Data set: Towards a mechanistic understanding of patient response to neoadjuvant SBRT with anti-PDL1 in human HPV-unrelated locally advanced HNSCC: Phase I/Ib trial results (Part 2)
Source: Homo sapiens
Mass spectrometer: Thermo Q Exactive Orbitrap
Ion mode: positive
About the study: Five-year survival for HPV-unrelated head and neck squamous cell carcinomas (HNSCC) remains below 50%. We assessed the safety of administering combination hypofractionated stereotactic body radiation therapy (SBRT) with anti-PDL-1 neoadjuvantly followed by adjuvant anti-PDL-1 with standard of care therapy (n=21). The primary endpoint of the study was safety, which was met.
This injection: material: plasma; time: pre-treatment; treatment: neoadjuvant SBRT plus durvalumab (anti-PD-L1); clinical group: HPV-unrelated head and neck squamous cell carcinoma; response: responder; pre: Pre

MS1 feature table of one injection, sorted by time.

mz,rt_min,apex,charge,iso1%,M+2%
215.010,0.04,3.6e4,-,-,-
136.062,0.04,3.0e4,-,-,-
113.107,0.04,2.8e4,-,-,-
91.507,0.07,3.0e4,-,-,-
112.520,0.09,1.6e5,-,-,-
99.014,0.09,8.0e4,-,-,-
142.961,0.09,2.6e4,-,-,-
160.097,0.09,2.4e4,-,-,-
166.999,0.09,2.3e4,-,-,-
187.981,0.09,3.3e4,-,-,-
198.978,0.09,3.1e4,-,-,-
213.185,0.09,2.8e4,-,-,-
155.933,0.09,2.5e4,-,-,-
127.087,0.10,2.8e4,-,-,-
133.530,0.10,2.9e4,-,-,-
363.036,0.10,2.6e4,-,-,-
230.982,0.10,2.4e4,-,-,-
94.065,0.11,2.9e4,-,-,-
221.994,0.11,2.8e4,-,-,-
124.039,0.12,2.3e4,-,-,-
177.956,0.12,3.2e4,-,-,-
160.986,0.14,2.9e4,-,-,-
119.014,0.15,2.3e4,-,-,-
79.997,0.15,2.0e4,-,-,-
99.014,0.16,7.2e4,-,-,-
136.062,0.16,3.7e4,-,-,-
208.039,0.16,3.2e4,-,-,-
202.996,0.16,2.7e4,-,-,-
182.947,0.16,2.7e4,-,-,-
179.093,0.16,3.7e4,-,-,-
155.933,0.17,2.8e4,-,-,-
88.023,0.17,2.7e4,-,-,-
72.937,0.17,2.6e4,-,-,-
73.065,0.17,2.6e4,-,-,-
146.961,0.17,2.5e4,-,-,-
215.128,0.18,3.5e4,-,-,-
170.949,0.18,3.1e4,-,-,-
132.035,0.19,4.7e4,-,-,-
225.075,0.19,2.5e4,-,-,-
227.200,0.20,2.9e4,-,-,-
192.967,0.20,2.7e4,-,-,-
97.065,0.20,2.2e4,-,-,-
77.999,0.21,3.6e4,-,-,-
213.185,0.21,2.6e4,-,-,-
126.055,0.21,2.3e4,-,-,-
235.169,0.21,2.9e4,-,-,-
87.004,0.21,2.9e4,-,-,-
151.937,0.21,2.6e4,-,-,-
99.014,0.22,6.8e4,-,-,-
107.019,0.23,2.9e4,-,-,-
98.955,0.24,2.5e4,-,-,-
195.138,0.24,2.4e4,-,-,-
294.101,0.24,3.4e4,-,-,-
133.097,0.25,3.3e4,-,-,-
310.898,0.25,2.6e4,-,-,-
114.967,0.25,3.0e4,-,-,-
153.948,0.25,2.8e4,-,-,-
102.536,0.25,2.6e4,-,-,-
209.154,0.25,2.3e4,-,-,-
133.530,0.26,3.9e4,-,-,-
129.052,0.26,3.3e4,-,-,-
160.097,0.26,2.7e4,-,-,-
170.949,0.26,2.7e4,-,-,-
69.993,0.26,2.7e4,-,-,-
123.080,0.26,2.7e4,-,-,-
116.082,0.26,2.6e4,-,-,-
112.076,0.26,2.6e4,-,-,-
86.084,0.26,2.4e4,-,-,-
101.079,0.26,2.2e4,-,-,-
113.107,0.26,2.2e4,-,-,-
208.039,0.27,3.1e4,-,-,-
138.055,0.27,3.1e4,-,-,-
168.123,0.27,2.7e4,-,-,-
166.004,0.27,2.7e4,-,-,-
292.913,0.28,3.6e4,-,-,-
88.004,0.28,3.5e4,-,-,-
110.009,0.28,3.5e4,-,-,-
182.947,0.28,2.9e4,-,-,-
136.062,0.28,2.8e4,-,-,-
291.889,0.28,2.6e4,-,-,-
118.527,0.28,2.6e4,-,-,-
137.096,0.28,2.6e4,-,-,-
195.087,0.28,2.4e4,-,-,-
177.956,0.29,3.3e4,-,-,-
144.043,0.29,3.1e4,-,-,-
204.967,0.29,3.0e4,-,-,-
140.082,0.30,3.2e4,-,-,-
223.096,0.30,3.1e4,-,-,-
227.200,0.30,3.1e4,-,-,-
187.981,0.30,3.0e4,-,-,-
157.122,0.30,2.9e4,-,-,-
195.138,0.30,2.4e4,-,-,-
160.986,0.30,4.8e4,-,-,-
144.024,0.30,3.6e4,-,-,-
99.969,0.30,3.5e4,-,-,-
234.133,0.30,3.4e4,-,-,-
173.984,0.30,3.3e4,-,-,-
143.107,0.30,3.1e4,-,-,-
181.993,0.30,3.1e4,-,-,-
151.937,0.30,3.0e4,-,-,-
120.965,0.30,3.0e4,-,-,-
315.079,0.30,2.9e4,-,-,-
202.996,0.30,2.9e4,-,-,-
126.955,0.30,2.8e4,-,-,-
156.997,0.30,2.8e4,-,-,-
157.097,0.30,2.8e4,-,-,-
325.220,0.30,2.5e4,-,-,-
137.079,0.30,2.4e4,-,-,-
125.060,0.31,2.3e4,-,-,-
180.950,0.31,3.0e4,-,-,-
70.013,0.32,2.3e4,-,-,-
179.093,0.33,3.7e4,-,-,-
159.006,0.33,2.6e4,-,-,-
195.088,0.33,2.1e4,-,-,-
153.938,0.33,3.2e4,-,-,-
202.012,0.33,3.0e4,-,-,-
163.970,0.33,2.9e4,-,-,-
112.076,0.34,2.8e4,-,-,-
294.883,0.34,2.3e4,-,-,-
133.097,0.35,2.8e4,-,-,-
187.981,0.36,3.0e4,-,-,-
127.087,0.36,2.9e4,-,-,-
292.913,0.36,2.8e4,-,-,-
172.985,0.36,2.7e4,-,-,-
88.023,0.36,2.6e4,-,-,-
290.978,0.36,2.2e4,-,-,-
171.138,0.36,2.8e4,-,-,-
192.967,0.37,3.0e4,-,-,-
291.890,0.37,3.0e4,-,-,-
213.185,0.37,2.8e4,-,-,-
230.982,0.37,2.6e4,-,-,-
151.937,0.37,2.4e4,-,-,-
99.014,0.37,5.6e4,-,-,-
155.933,0.37,2.7e4,-,-,-
124.039,0.37,2.7e4,-,-,-
86.084,0.37,2.4e4,-,-,-
110.009,0.38,2.7e4,-,-,-
215.128,0.39,2.9e4,-,-,-
204.967,0.41,3.2e4,-,-,-
102.066,0.41,3.4e4,-,-,-
85.078,0.41,2.7e4,-,-,-
135.927,0.42,3.2e4,-,-,-
137.079,0.42,2.5e4,-,-,-
110.522,0.42,8.5e4,-,-,-
125.529,0.42,4.1e4,-,-,-
173.081,0.42,4.0e4,-,-,-
166.943,0.42,3.7e4,-,-,-
292.913,0.42,3.7e4,-,-,-
294.883,0.42,3.6e4,-,-,-
126.055,0.42,3.5e4,-,-,-
153.033,0.42,3.3e4,-,-,-
177.956,0.42,3.2e4,-,-,-
127.039,0.42,3.1e4,-,-,-
356.010,0.42,3.1e4,-,-,-
112.076,0.42,3.0e4,-,-,-
383.983,0.42,3.0e4,-,-,-
144.988,0.42,2.9e4,-,-,-
137.096,0.42,2.9e4,-,-,-
181.993,0.42,2.8e4,-,-,-
155.070,0.42,2.7e4,-,-,-
157.122,0.42,2.7e4,-,-,-
166.999,0.42,2.5e4,-,-,-
99.014,0.43,7.0e4,-,-,-
87.044,0.43,3.6e4,-,-,-
174.112,0.43,3.6e4,-,-,-
170.949,0.43,3.5e4,-,-,-
202.996,0.43,3.3e4,-,-,-
159.084,0.43,3.2e4,-,-,-
132.066,0.43,3.1e4,-,-,-
291.890,0.43,3.1e4,-,-,-
126.091,0.43,2.8e4,-,-,-
193.989,0.44,3.4e4,-,-,-
155.991,0.44,3.1e4,-,-,-
94.065,0.44,2.5e4,-,-,-
198.978,0.44,3.1e4,-,-,-
153.127,0.44,3.0e4,-,-,-
181.122,0.45,3.5e4,-,-,-
237.020,0.45,2.5e4,-,-,-
69.070,0.45,2.4e4,-,-,-
235.169,0.46,3.6e4,-,-,-
168.123,0.46,2.9e4,-,-,-
114.066,0.46,2.8e4,-,-,-
98.955,0.46,2.5e4,-,-,-
73.065,0.47,3.3e4,-,-,-
136.062,0.47,3.1e4,-,-,-
215.010,0.47,2.9e4,-,-,-
294.101,0.47,2.9e4,-,-,-
123.117,0.47,2.8e4,-,-,-
161.128,0.47,2.7e4,-,-,-
122.096,0.47,2.6e4,-,-,-
171.138,0.47,2.4e4,-,-,-
119.014,0.47,2.4e4,-,-,-
157.097,0.47,2.4e4,-,-,-
133.530,0.47,2.3e4,-,-,-
99.014,0.47,5.7e4,-,-,-
97.065,0.47,2.7e4,-,-,-
221.994,0.48,2.3e4,-,-,-
215.128,0.48,2.5e4,-,-,-
79.996,0.49,2.6e4,-,-,-
123.080,0.49,2.5e4,-,-,-
161.003,0.49,2.4e4,-,-,-
163.970,0.51,3.2e4,-,-,-
85.028,0.51,2.6e4,-,-,-
86.084,0.51,2.4e4,-,-,-
185.153,0.53,2.9e4,-,-,-
107.019,0.53,2.8e4,-,-,-
190.049,0.53,2.7e4,-,-,-
137.096,0.53,2.4e4,-,-,-
304.921,0.53,2.4e4,-,-,-
192.967,0.53,2.3e4,-,-,-
103.956,0.53,2.0e4,-,-,-
153.938,0.53,3.5e4,-,-,-
191.956,0.53,3.4e4,-,-,-
166.004,0.53,2.5e4,-,-,-
125.060,0.54,2.6e4,-,-,-
99.014,0.54,6.4e4,-,-,-
213.185,0.54,2.4e4,-,-,-
114.066,0.54,2.2e4,-,-,-
219.019,0.55,4.3e4,-,-,-
187.981,0.55,2.4e4,-,-,-
110.522,0.56,1.1e5,-,-,-
167.963,0.56,3.5e5,-,-,-
83.036,0.56,3.4e5,-,-,-
180.950,0.56,2.3e5,-,-,-
182.947,0.56,2.1e5,-,-,-
169.960,0.56,2.0e5,-,-,-
171.959,0.56,1.5e5,-,-,-
139.924,0.56,1.1e5,-,-,-
162.984,0.56,9.9e4,-,-,-
105.963,0.56,9.4e4,-,-,-
89.507,0.57,3.9e5,-,-,-
121.958,0.57,1.5e5,-,-,-
136.062,0.57,1.4e5,-,-,-
271.916,0.57,4.0e5,-,-,-
279.910,0.57,3.2e5,-,-,-
312.942,0.57,2.0e5,-,-,-
281.907,0.57,1.6e5,-,-,-
320.936,0.57,1.2e5,-,-,-
108.067,0.57,9.4e4,-,-,-
263.933,0.57,9.3e4,-,-,-
304.959,0.57,8.2e4,-,-,-
101.012,0.57,6.1e4,-,-,-
156.984,0.58,5.1e5,-,-,-
111.009,0.58,4.7e5,-,-,-
74.032,0.58,4.6e5,-,-,-
282.990,0.58,4.4e5,-,-,-
273.916,0.58,3.3e5,-,-,-
410.950,0.58,3.2e5,-,-,-
186.044,0.58,3.2e5,-,-,-
328.897,0.58,3.0e5,-,-,-
165.051,0.58,3.0e5,-,-,-
143.004,0.58,2.8e5,-,-,-
314.943,0.58,2.8e5,-,-,-
143.048,0.58,2.7e5,-,-,-
272.961,0.58,2.5e5,-,-,-
359.895,0.58,2.4e5,-,-,-
279.924,0.58,2.4e5,-,-,-
247.948,0.58,2.3e5,-,-,-
288.938,0.58,2.2e5,-,-,-
260.924,0.58,1.9e5,-,-,-
404.872,0.58,1.9e5,-,-,-
305.912,0.58,1.9e5,-,-,-
216.018,0.58,1.8e5,-,-,-
247.912,0.58,1.8e5,-,-,-
218.984,0.58,1.8e5,-,-,-
302.003,0.58,1.6e5,-,-,-
298.966,0.58,1.5e5,-,-,-
489.853,0.58,1.5e5,-,-,-
198.010,0.58,1.5e5,-,-,-
483.904,0.58,1.4e5,-,-,-
258.943,0.58,1.4e5,-,-,-
117.990,0.58,1.3e5,-,-,-
325.951,0.58,1.3e5,-,-,-
276.954,0.58,1.2e5,-,-,-
133.968,0.58,1.2e5,-,-,-
203.059,0.58,1.2e5,-,-,-
258.937,0.58,1.2e5,-,-,-
448.826,0.58,1.1e5,-,-,-
274.949,0.58,1.1e5,-,-,-
244.946,0.58,1.1e5,-,-,-
333.447,0.58,1.0e5,-,-,-
225.029,0.58,1.0e5,-,-,-
266.938,0.58,1.0e5,-,-,-
251.898,0.58,7.1e4,-,-,-
146.030,0.58,5.2e5,-,-,-
234.961,0.58,5.0e5,-,-,-
71.029,0.58,4.7e5,-,-,-
91.542,0.58,4.7e5,-,-,-
118.035,0.58,4.7e5,-,-,-
353.946,0.58,4.3e5,1,25,27
263.925,0.58,3.1e5,-,-,-
147.516,0.58,2.9e5,-,-,-
346.908,0.58,2.9e5,-,-,-
182.033,0.58,2.9e5,-,-,-
499.882,0.58,2.7e5,-,-,-
299.962,0.58,2.5e5,-,-,-
186.018,0.58,2.4e5,-,-,-
283.992,0.58,2.3e5,-,-,-
84.038,0.58,2.2e5,-,-,-
292.925,0.58,2.2e5,-,-,-
442.877,0.58,1.9e5,-,-,-
112.520,0.58,1.6e5,-,-,-
101.053,0.58,1.6e5,-,-,-
136.008,0.58,1.6e5,-,-,-
254.986,0.58,1.4e5,-,-,-
142.035,0.58,1.4e5,-,-,-
225.986,0.58,1.4e5,-,-,-
231.934,0.58,1.3e5,-,-,-
115.028,0.58,1.3e5,-,-,-
394.973,0.58,1.3e5,-,-,-
372.924,0.58,1.3e5,-,-,-
249.945,0.58,1.2e5,-,-,-
235.952,0.58,1.1e5,-,-,-
231.971,0.58,1.1e5,-,-,-
276.947,0.58,1.0e5,-,-,-
334.846,0.58,9.9e4,-,-,-
145.017,0.58,9.7e4,-,-,-
400.922,0.58,9.6e4,-,-,-
413.950,0.58,9.5e4,-,-,-
297.955,0.58,9.5e4,-,-,-
161.014,0.58,8.8e4,-,-,-
174.995,0.58,7.8e4,-,-,-
316.914,0.58,7.4e4,-,-,-
198.939,0.59,4.0e5,-,-,-
159.017,0.59,2.5e5,-,-,-
105.003,0.59,2.2e5,-,-,-
170.066,0.59,2.1e5,-,-,-
184.030,0.59,1.9e5,-,-,-
194.059,0.59,1.9e5,-,-,-
158.981,0.59,1.6e5,-,-,-
156.014,0.59,1.6e5,-,-,-
243.959,0.59,1.2e5,-,-,-
92.541,0.59,1.2e5,-,-,-
86.993,0.59,1.0e5,-,-,-
277.947,0.59,9.3e4,-,-,-
71.530,0.59,8.5e4,-,-,-
458.855,0.59,5.1e5,1,25,-
362.885,0.59,3.3e5,-,-,-
426.928,0.59,3.2e5,-,-,-
166.064,0.59,3.1e5,-,-,-
299.971,0.59,3.1e5,-,-,-
375.872,0.59,2.7e5,-,-,-
370.925,0.59,2.7e5,-,-,-
184.003,0.59,2.7e5,-,-,-
300.963,0.59,2.3e5,-,-,-
371.921,0.59,2.2e5,-,-,-
229.937,0.59,2.2e5,-,-,-
515.859,0.59,2.2e5,-,-,-
154.036,0.59,2.0e5,-,-,-
155.505,0.59,1.9e5,-,-,-
275.912,0.59,1.6e5,-,-,-
251.929,0.59,1.5e5,-,-,-
80.988,0.59,1.5e5,-,-,-
174.991,0.59,1.3e5,-,-,-
211.039,0.59,1.3e5,-,-,-
177.007,0.59,1.3e5,-,-,-
158.049,0.59,1.2e5,-,-,-
269.959,0.59,1.2e5,-,-,-
244.085,0.59,1.2e5,-,-,-
155.013,0.59,1.2e5,-,-,-
377.870,0.59,1.1e5,-,-,-
403.874,0.59,1.1e5,-,-,-
344.875,0.60,5.2e5,-,-,-
74.032,0.60,4.8e5,-,-,-
259.937,0.60,4.5e5,-,-,-
140.002,0.60,4.2e5,-,-,-
82.019,0.60,4.2e5,-,-,-
474.832,0.60,4.0e5,-,-,-
95.545,0.60,3.9e5,-,-,-
147.990,0.60,3.8e5,-,-,-
181.028,0.60,3.8e5,-,-,-
213.018,0.60,3.5e5,-,-,-
97.534,0.60,3.3e5,-,-,-
180.044,0.60,3.2e5,-,-,-
74.033,0.60,3.2e5,-,-,-
109.042,0.60,3.1e5,-,-,-
146.499,0.60,2.1e5,-,-,-
143.011,0.60,2.1e5,-,-,-
159.024,0.60,1.8e5,-,-,-
158.013,0.60,1.7e5,-,-,-
103.532,0.60,1.7e5,-,-,-
92.024,0.60,1.7e5,-,-,-
126.983,0.60,1.6e5,-,-,-
341.436,0.60,1.5e5,-,-,-
89.545,0.60,1.4e5,-,-,-
236.921,0.60,1.4e5,-,-,-
588.813,0.60,1.3e5,-,-,-
88.525,0.60,1.3e5,-,-,-
217.049,0.60,1.3e5,-,-,-
127.003,0.60,1.3e5,-,-,-
389.894,0.60,1.2e5,-,-,-
117.022,0.60,1.1e5,-,-,-
126.536,0.60,1.0e5,-,-,-
143.118,0.60,1.0e5,-,-,-
79.516,0.60,9.0e4,-,-,-
100.033,0.60,5.1e5,-,-,-
70.514,0.60,5.1e5,-,-,-
231.065,0.60,4.4e5,-,-,-
396.884,0.60,4.1e5,-,-,-
168.010,0.60,3.6e5,-,-,-
